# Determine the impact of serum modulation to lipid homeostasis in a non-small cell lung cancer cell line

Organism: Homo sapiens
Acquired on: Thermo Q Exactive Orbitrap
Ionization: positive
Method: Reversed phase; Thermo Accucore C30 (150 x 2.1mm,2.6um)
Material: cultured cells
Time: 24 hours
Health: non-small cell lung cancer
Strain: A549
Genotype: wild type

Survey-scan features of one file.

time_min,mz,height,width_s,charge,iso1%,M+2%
18.60,832.580,4.3e5,11,1,51,-
18.60,822.719,3.8e5,13,-,-,-
18.60,759.575,3.1e5,15,-,-,-
18.60,869.654,2.9e5,10,-,-,-
18.60,322.077,1.6e5,9,-,-,-
18.60,824.613,1.5e5,5,-,-,-
18.61,740.520,8.9e5,7,-,-,-
18.61,725.560,7.1e5,7,-,-,-
18.61,866.644,3.6e5,11,-,-,-
18.61,881.694,3.2e5,9,-,-,-
18.61,837.677,3.2e5,11,-,-,-
18.61,723.630,2.6e5,5,-,-,-
18.61,592.568,2.5e5,5,-,-,-
18.61,844.641,2.1e5,9,-,-,-
18.61,705.589,1.7e5,9,-,-,-
18.61,873.668,1.7e5,9,-,-,-
18.61,267.171,1.5e5,12,-,-,-
18.62,840.628,8.6e5,16,-,-,-
18.62,726.564,8.1e5,8,-,-,-
18.62,776.558,8.0e5,7,1,58,47
18.62,747.637,5.1e5,14,1,47,-
18.62,779.568,5.0e5,6,1,39,57
18.62,741.615,4.3e5,10,-,-,-
18.62,580.528,3.4e5,8,1,42,-
18.62,769.545,3.2e5,3,-,-,-
18.62,875.673,2.5e5,10,1,66,-
18.62,751.650,2.0e5,6,-,-,-
18.62,591.565,2.0e5,7,-,-,-
18.62,588.555,1.9e5,3,-,-,-
18.63,822.641,9.1e5,8,-,-,-
18.63,821.639,8.4e5,9,-,-,-
18.63,709.583,5.0e5,11,1,44,-
18.63,864.637,2.7e5,13,-,-,-
18.63,743.529,2.7e5,5,-,-,-
18.63,870.657,2.1e5,7,1,73,-
18.63,880.690,2.0e5,8,-,-,-
18.64,835.670,3.9e5,7,-,-,-
18.64,877.681,3.7e5,9,1,57,-
18.64,741.523,3.6e5,8,-,-,-
18.64,753.583,7.1e5,7,-,-,-
18.64,865.641,6.3e5,11,-,-,-
18.64,895.669,5.7e5,9,-,-,-
18.64,749.645,3.9e5,13,-,-,-
18.64,642.322,3.6e5,18,-,-,-
18.64,772.526,3.1e5,8,-,-,-
18.64,835.590,3.0e5,6,-,-,-
18.64,868.650,3.0e5,15,-,-,-
18.64,746.634,2.8e5,13,-,-,-
18.64,839.684,2.8e5,10,-,-,-
18.64,748.526,2.7e5,10,-,-,-
18.64,719.617,2.5e5,9,-,-,-
18.64,883.700,1.9e5,6,-,-,-
18.64,788.516,1.6e5,2,-,-,-
18.64,882.698,1.6e5,8,-,-,-
18.64,343.295,1.5e5,5,-,-,-
18.65,606.544,7.1e5,7,1,40,30
18.65,891.657,6.0e5,10,-,-,-
18.65,796.297,2.8e5,3,-,-,-
18.65,861.667,2.6e5,10,1,56,-
18.65,691.536,2.3e5,5,-,-,-
18.65,812.665,2.1e5,6,-,-,-
18.65,856.682,1.9e5,3,-,-,-
18.65,858.597,1.6e5,4,-,-,-
18.65,834.373,1.3e5,3,-,-,-
18.66,752.580,6.6e5,6,-,-,-
18.66,893.662,6.3e5,10,-,-,-
18.67,888.646,4.8e5,11,-,-,-
18.67,890.653,2.0e5,9,-,-,-
18.67,667.642,1.7e5,5,-,-,-
18.67,907.709,1.6e5,6,-,-,-
18.68,688.527,8.9e5,6,1,40,-
18.68,761.626,7.4e5,7,1,73,-
18.68,714.543,4.0e5,8,1,57,-
18.68,892.660,3.6e5,10,-,-,-
18.68,896.673,3.2e5,10,-,-,-
18.68,559.425,2.3e5,29,-,-,-
18.68,854.675,2.0e5,15,-,-,-
18.68,833.663,2.0e5,15,-,-,-
18.69,537.165,1.6e5,28,-,-,-
18.70,696.650,7.3e5,7,1,47,-
18.70,894.667,3.5e5,11,-,-,-
18.71,630.544,4.5e5,6,-,-,-
18.71,759.623,3.9e5,7,-,-,-
18.71,757.617,3.3e5,10,-,-,-
18.71,744.206,3.2e5,9,1,67,-
18.71,666.638,2.8e5,9,-,-,-
18.71,755.608,2.0e5,19,-,-,-
18.72,776.580,9.2e5,6,1,78,-
18.72,797.580,3.8e5,11,-,-,-
18.72,756.612,3.1e5,9,-,-,-
18.72,889.649,3.0e5,10,-,-,-
18.72,806.508,2.3e5,6,-,-,-
18.72,897.677,1.5e5,7,-,-,-
18.72,841.711,1.4e5,6,-,-,-
18.72,845.726,1.2e5,8,-,-,-
18.73,540.534,6.0e5,6,1,39,-
18.73,754.605,2.0e5,9,-,-,-
18.73,795.551,1.7e5,6,-,-,-
18.73,501.382,1.7e5,11,-,-,-
18.73,837.699,1.6e5,9,-,-,-
